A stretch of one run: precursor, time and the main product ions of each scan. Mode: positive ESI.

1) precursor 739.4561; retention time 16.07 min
strong (>30%): 477.2273 319.1941 337.2043 210.9673 154.9412 228.9779
medium (5-30%): 172.9518 136.9307 459.2183 192.9569

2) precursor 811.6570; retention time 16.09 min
strong (>30%): 184.0727
medium (5-30%): 86.0958 185.0760 124.9991
weak (<5%): 60.0804

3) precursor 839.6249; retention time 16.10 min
strong (>30%): 184.0726
medium (5-30%): 185.0759 186.0771 86.0957 124.9991
weak (<5%): 60.0803 87.0991

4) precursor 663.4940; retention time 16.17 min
strong (>30%): 495.2636 439.2013 383.1393 551.3265
medium (5-30%): 327.0767 57.0694 607.3889

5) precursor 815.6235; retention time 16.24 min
strong (>30%): 184.0726
medium (5-30%): 185.0759 86.0957 186.0770 124.9991
weak (<5%): 60.0803

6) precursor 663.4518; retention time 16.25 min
strong (>30%): 495.2636 439.2012 383.1392 551.3265
medium (5-30%): 327.0765 57.0693 607.3893

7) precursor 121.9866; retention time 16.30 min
strong (>30%): 57.9343
medium (5-30%): 107.9708 59.9400 94.0644
weak (<5%): 79.0536 107.0721

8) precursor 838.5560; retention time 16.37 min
strong (>30%): 184.0726
medium (5-30%): 185.0759 86.0958 124.9991 186.0771
weak (<5%): 60.0803 87.0992

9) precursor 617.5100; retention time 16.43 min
strong (>30%): 95.0849 69.0693 67.0536 264.2672 81.0692 184.0734 57.0696 97.1006 55.0538 109.1004

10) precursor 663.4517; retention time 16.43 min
strong (>30%): 495.2635 439.2014 383.1395 551.3268
medium (5-30%): 327.0764 57.0693 607.3903 184.0725
weak (<5%): 161.0291 312.2149

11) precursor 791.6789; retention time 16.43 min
strong (>30%): 184.0726 185.0759 186.0771
medium (5-30%): 86.0958 187.0800 124.9993
weak (<5%): 87.0991 60.0803 164.0075 120.9655

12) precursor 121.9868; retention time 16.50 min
strong (>30%): 57.9344
medium (5-30%): 107.9708 94.0644 59.9401
weak (<5%): 79.0536 107.0722 53.0382

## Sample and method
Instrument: Orbitrap Fusion Lumos
Run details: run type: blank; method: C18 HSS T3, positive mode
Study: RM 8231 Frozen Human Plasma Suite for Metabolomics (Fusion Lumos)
